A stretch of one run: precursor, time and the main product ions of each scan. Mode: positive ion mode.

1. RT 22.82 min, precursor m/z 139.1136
Dominant at m/z 121.042,139.114.
Intermediate at m/z 121.103.
Minor at m/z 122.045.

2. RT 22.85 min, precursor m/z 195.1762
Dominant at m/z 121.103,149.015,167.026,177.167.
Intermediate at m/z 107.088,109.103,113.098,131.004,135.119,137.135,161.099,162.962,163.043,163.077,177.010,178.170,179.110,181.012,185.036.
Minor at m/z 125.099,166.989,195.176.

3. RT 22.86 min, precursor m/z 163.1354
Dominant at m/z 105.035,117.072,121.068,122.098,129.057,132.084,145.067,147.047,149.032.
Intermediate at m/z 105.072,111.045,115.055,115.077,116.073,120.103,127.077,130.064,131.021,135.045,144.069,147.076,150.034.

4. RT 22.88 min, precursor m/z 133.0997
Dominant at m/z 114.093,116.073.
Intermediate at m/z 105.071,115.041,115.056,115.078,117.075,133.103.
Minor at m/z 102.093,103.056,106.072,114.058.

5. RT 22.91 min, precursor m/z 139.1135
Dominant at m/z 121.042,139.114.
Intermediate at m/z 121.103,122.045.
Minor at m/z 105.071.

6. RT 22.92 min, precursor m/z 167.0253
Dominant at m/z 111.022,116.988,134.999,153.010.
Intermediate at m/z 105.035,120.083,120.983,135.046,138.994,139.054.
Minor at m/z 98.978,107.087,121.020,121.086,121.101,139.028,149.022,149.063,149.130,151.100,167.027.

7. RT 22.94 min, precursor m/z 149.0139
Dominant at m/z 103.056,105.036,116.073,131.052,132.103.
Intermediate at m/z 105.071,107.075,113.060,114.094,115.041,116.988,117.070,121.032,121.066,121.103,130.051,130.090,131.090,132.053,132.081,133.067,134.999.

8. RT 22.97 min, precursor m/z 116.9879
Dominant at m/z 100.079,100.113.
Intermediate at m/z 99.045,101.060,115.057.
Minor at m/z 100.044.

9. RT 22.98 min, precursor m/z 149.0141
Dominant at m/z 103.056,105.035,116.073,121.103,130.052,131.051,132.104.
Intermediate at m/z 105.072,107.075,113.061,114.092,115.041,115.077,116.989,121.029,121.065,130.086,131.020,132.081,133.034,133.065,134.998.

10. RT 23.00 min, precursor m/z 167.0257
Dominant at m/z 111.023,134.999,153.009.
Intermediate at m/z 105.035,116.988,120.083,120.983,138.994,139.054.
Minor at m/z 98.977,121.086,121.101,135.046,139.030,149.024,149.062,151.099,167.026.

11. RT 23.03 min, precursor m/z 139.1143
Dominant at m/z 121.042,139.114.
Intermediate at m/z 121.103,122.045.
Minor at m/z 105.071.

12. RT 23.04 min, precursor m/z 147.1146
Dominant at m/z 130.089.
Intermediate at m/z 103.057,114.094,115.042,115.077,116.073,119.088,129.071,129.094,130.052,131.092,147.116.
Minor at m/z 105.071,111.047,111.084,112.079,113.063,117.073,123.966,129.131,131.074.

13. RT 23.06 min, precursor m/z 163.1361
Dominant at m/z 105.035,115.042,117.072,121.067,122.099,127.078,129.057,132.084,145.068,147.046,149.032.
Intermediate at m/z 115.053,115.076,116.074,120.103,130.067,131.021,134.070,135.082,144.070,147.067,150.031.

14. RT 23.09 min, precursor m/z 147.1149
Dominant at m/z 130.089.
Intermediate at m/z 103.056,114.094,115.041,115.078,116.073,129.071,129.095,130.052,131.091,147.116.
Minor at m/z 111.047,112.078,113.062,119.087.

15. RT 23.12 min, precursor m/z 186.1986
Dominant at m/z 105.072,107.088,109.103,123.119,133.103,141.016,141.140,151.114.
Intermediate at m/z 108.090,109.067,111.082,114.094,123.005,123.083,125.098,134.106,155.157,159.027,169.127,172.979,173.120,186.198.

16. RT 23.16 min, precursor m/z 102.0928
Dominant at m/z 102.093.
Minor at m/z 99.074.

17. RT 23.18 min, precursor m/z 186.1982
Dominant at m/z 107.088,109.103,123.119,133.103,141.016,151.114.
Intermediate at m/z 105.072,109.067,111.082,114.094,121.103,123.083,134.107,134.999,153.012,155.110,158.962,159.025,169.090,169.127,172.980,173.122.

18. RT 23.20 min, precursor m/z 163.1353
Dominant at m/z 105.036,117.072,121.067,122.099,132.083,145.068,149.032.
Intermediate at m/z 106.067,107.078,115.055,115.077,120.104,127.078,129.059,130.065,131.020,134.070,144.070,146.073,147.047,147.072,150.032.

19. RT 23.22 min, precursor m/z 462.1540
Dominant at m/z 167.059,359.036,429.099,445.130.
Intermediate at m/z 223.067,225.046,357.055,360.035,430.099,446.132,447.114.
Minor at m/z 133.088,149.048,168.058,177.114,239.096,358.060,448.115.

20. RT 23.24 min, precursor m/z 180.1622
Dominant at m/z 105.035,116.988,134.998,138.994,149.026,153.010.
Intermediate at m/z 98.977,120.983,121.067,123.046,125.004,139.019,163.042,163.079,163.137,166.990,167.026,167.056,171.022.
Minor at m/z 119.088,120.083,165.011.

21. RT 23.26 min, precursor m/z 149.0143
Dominant at m/z 103.057,105.035,116.073,131.051,132.103.
Intermediate at m/z 98.978,105.072,107.076,114.094,115.043,115.078,116.988,121.031,121.103,130.053,130.087,131.085,132.053,132.081,133.071,134.999,138.994.

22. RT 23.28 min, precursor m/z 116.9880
Dominant at m/z 100.078,100.114.
Intermediate at m/z 99.044,115.057.
Minor at m/z 100.995,101.062,115.097.

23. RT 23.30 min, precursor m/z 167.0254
Dominant at m/z 111.023.
Intermediate at m/z 116.988,134.999,138.994,139.054,153.010.
Minor at m/z 105.036,120.083,120.983,139.028.

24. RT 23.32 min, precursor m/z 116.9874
Dominant at m/z 100.078,100.114.
Intermediate at m/z 115.057.
Minor at m/z 98.988,99.048,101.064.

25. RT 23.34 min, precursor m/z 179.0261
Dominant at m/z 105.036,119.087,129.057,151.031,163.078,163.136,165.010,165.040,179.026.
Intermediate at m/z 111.046,115.077,121.067,133.036,143.072,146.999,147.044,161.032,161.061,161.096,161.134,166.005,169.041.

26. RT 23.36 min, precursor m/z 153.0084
Dominant at m/z 116.988,134.999,138.993,153.010.
Intermediate at m/z 102.973,107.088,109.102,117.093,120.046,120.983,121.019,121.040,135.047,135.082,135.104,136.076,139.029.
Minor at m/z 98.977,103.008,109.067,122.062,136.107.

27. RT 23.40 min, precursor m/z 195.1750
Dominant at m/z 121.104,149.015,161.099,163.042,167.026,177.167.
Intermediate at m/z 107.088,121.067,131.004,135.119,137.135,162.962,163.004,163.078,166.988,167.072,177.011,178.170,179.110,180.974,181.012,185.036.

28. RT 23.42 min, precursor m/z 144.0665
Dominant at m/z 107.087,109.103,113.062,116.073,125.098,127.041,127.078,127.113.
Intermediate at m/z 105.072,109.031,109.066,111.057,111.082,113.027,114.094,115.057,117.074,121.968,125.064,126.058,126.101,128.081.

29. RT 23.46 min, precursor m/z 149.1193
Dominant at m/z 105.035,131.051,132.104.
Intermediate at m/z 103.057,105.072,107.077,114.093,115.042,115.077,116.072,116.988,117.058,121.030,121.103,122.100,130.052,130.089,131.087,132.058,132.082,133.065,134.998.

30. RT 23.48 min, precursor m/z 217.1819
Dominant at m/z 111.119.
Intermediate at m/z 111.046,112.122,123.082,125.098,129.071,129.129,147.070,151.078,155.072,157.087,169.091,173.084,175.121,183.104,184.982,202.992.
Minor at m/z 125.062,165.094,175.032,188.973,201.114.

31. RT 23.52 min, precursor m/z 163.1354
Dominant at m/z 105.036,117.071,121.067,122.098,129.058,132.083,145.067,147.048,149.031.
Intermediate at m/z 106.068,111.047,115.054,116.074,120.103,127.077,130.055,130.066,135.048,144.066,147.065,147.081,150.031.

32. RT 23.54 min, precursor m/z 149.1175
Dominant at m/z 105.035,131.052,132.104.
Intermediate at m/z 103.055,105.071,107.075,113.062,114.092,115.039,115.077,116.073,116.987,117.057,121.034,121.068,121.102,130.054,130.087,131.089,132.061,133.065,134.998.

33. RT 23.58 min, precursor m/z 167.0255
Dominant at m/z 111.022,153.010.
Intermediate at m/z 105.036,116.988,120.083,120.983,134.999,138.994,139.054.
Minor at m/z 98.977,121.087,121.102,135.046,139.028,151.099,167.025.

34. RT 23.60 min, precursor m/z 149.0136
Dominant at m/z 105.035,116.072,131.052,132.104.
Intermediate at m/z 98.978,103.057,105.070,107.077,113.063,115.041,115.079,116.988,117.064,121.030,121.067,121.103,130.052,130.088,131.088,132.056,133.066,134.998.

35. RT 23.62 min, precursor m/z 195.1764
Dominant at m/z 121.103,149.015,167.026,177.167.
Intermediate at m/z 107.088,121.067,131.004,135.119,137.135,161.099,162.963,163.042,163.078,166.990,167.074,177.010,178.171,179.110,180.975,181.013,185.036.
Minor at m/z 163.001.

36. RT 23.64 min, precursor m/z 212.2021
Dominant at m/z 107.088,121.103,133.089,167.026,177.167,195.020,195.125.
Intermediate at m/z 109.103,135.119,137.134,149.015,149.062,153.009,166.990,177.011,177.129,178.172,179.027,180.030,181.006,183.021,197.035.

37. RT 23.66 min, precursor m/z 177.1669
Dominant at m/z 121.103,129.057,149.025,163.048,167.026,177.167.
Intermediate at m/z 107.088,109.103,111.046,115.077,117.072,131.089,135.119,141.093,143.073,144.068,150.029,158.966,159.083,161.083,162.962,164.050.

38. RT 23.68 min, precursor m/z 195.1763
Dominant at m/z 121.103,149.015,167.026,177.167.
Intermediate at m/z 107.088,109.104,113.098,131.004,135.119,137.135,161.099,162.962,163.042,163.077,177.011,178.170,179.111,181.012,185.037,195.177.
Minor at m/z 166.988,180.974.

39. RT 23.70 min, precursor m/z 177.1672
Dominant at m/z 107.087,121.104,129.057,149.025,163.048,167.027,177.167.
Intermediate at m/z 109.104,111.046,115.078,117.072,131.004,131.087,135.119,143.073,144.067,145.038,158.966,159.083,161.085,162.961,164.051.

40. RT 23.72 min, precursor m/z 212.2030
Dominant at m/z 107.088,121.103,133.088,167.026,177.167,195.020,195.125.
Intermediate at m/z 109.103,134.998,135.119,137.136,149.015,149.062,153.010,166.990,177.010,177.127,179.026,180.029,181.005,183.021,197.036.

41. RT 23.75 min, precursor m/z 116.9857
Dominant at m/z 100.078,100.113.
Intermediate at m/z 99.046,115.057.

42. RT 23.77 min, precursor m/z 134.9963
Dominant at m/z 107.051,109.012,134.999.
Intermediate at m/z 102.093,103.040,105.071,106.075,107.087,108.084,115.053,116.072,116.988,117.076,118.068,119.038,119.089,120.984,121.089,121.969,133.029.
Minor at m/z 99.046,108.007.

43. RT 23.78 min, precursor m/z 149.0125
Dominant at m/z 105.036,116.072,131.052,132.104.
Intermediate at m/z 98.976,103.055,105.072,107.076,113.063,114.093,115.041,115.078,116.988,117.060,121.103,123.082,130.052,130.088,131.087,132.054,133.065,134.999.

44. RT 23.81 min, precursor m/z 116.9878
Dominant at m/z 100.076,100.114.
Intermediate at m/z 115.056.
Minor at m/z 98.063,100.994,109.077.

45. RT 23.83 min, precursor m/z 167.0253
Dominant at m/z 111.022,116.988,134.999,153.010.
Intermediate at m/z 105.035,120.083,120.983,138.994,139.054.
Minor at m/z 121.019,121.086,121.101,135.046,139.029,151.099,167.026.

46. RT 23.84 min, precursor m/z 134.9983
Dominant at m/z 107.051,107.088,109.012,116.072,119.037.
Intermediate at m/z 99.044,102.093,103.040,105.071,106.072,108.081,116.989,117.074,117.092,118.069,119.088,120.083,121.090,121.970,133.031,135.000.
Minor at m/z 108.053.

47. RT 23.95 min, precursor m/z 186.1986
Dominant at m/z 107.088,109.103,123.119,133.104,141.016.
Intermediate at m/z 105.072,109.067,111.083,113.021,114.093,123.005,123.083,141.141,151.115,153.009,155.032,158.963,159.028,169.090,169.124,172.980,173.120.

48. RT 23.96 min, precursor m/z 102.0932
Dominant at m/z 102.093,102.130.
Intermediate at m/z 101.080.
Minor at m/z 102.005,102.063.

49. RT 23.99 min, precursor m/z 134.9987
Dominant at m/z 107.051,107.088,109.012,116.071.
Intermediate at m/z 99.044,102.092,103.039,105.071,106.072,108.057,108.083,115.058,116.988,117.073,117.091,118.069,120.085,120.983,121.090,121.970,133.033,134.999.

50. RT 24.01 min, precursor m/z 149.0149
Dominant at m/z 105.036,116.074,131.051,132.104.
Intermediate at m/z 103.056,105.072,114.093,115.041,115.077,116.989,117.059,117.073,121.030,121.067,121.103,122.100,130.055,130.088,131.087,132.083,133.067,134.999.

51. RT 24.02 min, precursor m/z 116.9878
Dominant at m/z 100.114.
Intermediate at m/z 99.046,100.078,115.057.
Minor at m/z 98.987,100.991,101.061.

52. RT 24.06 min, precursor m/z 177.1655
Dominant at m/z 121.103,129.057,149.025,163.048,167.026,177.167.
Intermediate at m/z 107.087,109.103,111.046,115.078,117.072,131.004,131.089,135.119,143.074,144.069,150.029,158.966,159.084,161.085,162.962,164.048.

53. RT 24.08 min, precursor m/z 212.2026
Dominant at m/z 107.088,121.103,133.088,135.119,167.025,177.167,195.020,195.126.
Intermediate at m/z 105.035,109.103,137.135,149.015,149.062,150.066,153.010,166.989,177.010,177.126,179.025,180.030,181.005,183.021.

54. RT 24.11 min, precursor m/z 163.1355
Dominant at m/z 105.036,115.056,117.072,121.067,122.098,129.057,145.068,149.032.
Intermediate at m/z 111.046,115.076,116.074,120.103,127.077,130.066,131.020,132.083,134.072,144.067,146.069,147.046,147.075,150.036.

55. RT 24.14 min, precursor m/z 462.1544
Dominant at m/z 167.059,359.034,429.098,445.131.
Intermediate at m/z 149.047,177.114,223.066,225.046,239.097,357.055,360.038,430.093,446.130,447.114.
Minor at m/z 131.074,133.087,175.129,285.246,299.065,299.264,343.002,448.116.

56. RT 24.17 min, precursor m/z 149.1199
Dominant at m/z 103.056,105.035,116.073,121.103,131.051,132.104.
Intermediate at m/z 105.072,107.077,113.061,114.094,115.041,115.077,116.989,117.064,121.067,123.081,130.052,130.090,131.090,132.055,133.066,134.999.

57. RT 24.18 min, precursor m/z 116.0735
Dominant at m/z 116.073.
Minor at m/z 97.069,97.083,98.069,98.990,99.048,100.078,100.996,114.093.

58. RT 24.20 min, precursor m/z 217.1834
Dominant at m/z 111.119.
Intermediate at m/z 111.046,112.122,123.083,125.061,125.099,129.071,129.130,147.080,151.078,155.073,169.089,173.084,175.032,175.121,183.105,184.981,202.993.
Minor at m/z 109.102,139.113,165.096,201.114.

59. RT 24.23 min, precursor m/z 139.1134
Dominant at m/z 121.042,139.114.
Intermediate at m/z 121.103,122.045.

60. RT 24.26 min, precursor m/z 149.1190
Dominant at m/z 105.035,131.052,132.104.
Intermediate at m/z 103.057,105.071,107.077,113.063,114.093,115.042,115.077,116.073,116.988,121.030,121.068,121.103,130.053,130.088,131.087,132.057,132.083,133.065,135.001.

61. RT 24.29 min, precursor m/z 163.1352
Dominant at m/z 105.035,115.055,117.072,121.067,122.098,129.057,132.082,145.068,147.047,149.032.
Intermediate at m/z 105.072,107.075,111.046,115.075,120.103,127.078,130.066,131.021,134.072,144.068,147.066,150.031.

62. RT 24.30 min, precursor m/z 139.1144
Dominant at m/z 121.042,139.114.
Intermediate at m/z 121.103,122.046.

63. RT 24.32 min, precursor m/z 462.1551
Dominant at m/z 167.058,359.035,429.098,445.130.
Intermediate at m/z 223.067,225.047,239.098,357.056,360.034,430.099,446.132,447.110.
Minor at m/z 133.088,149.047,168.059,177.118,224.068,358.059,448.103.

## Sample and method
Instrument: Bruker qTOF
Preparation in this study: 1 micromolar amino acid standard mix analysed on a Bruker HD qTOF.
Material: amino acid standard mix, 1 micromolar
Run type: standard
Title: amino acid standard
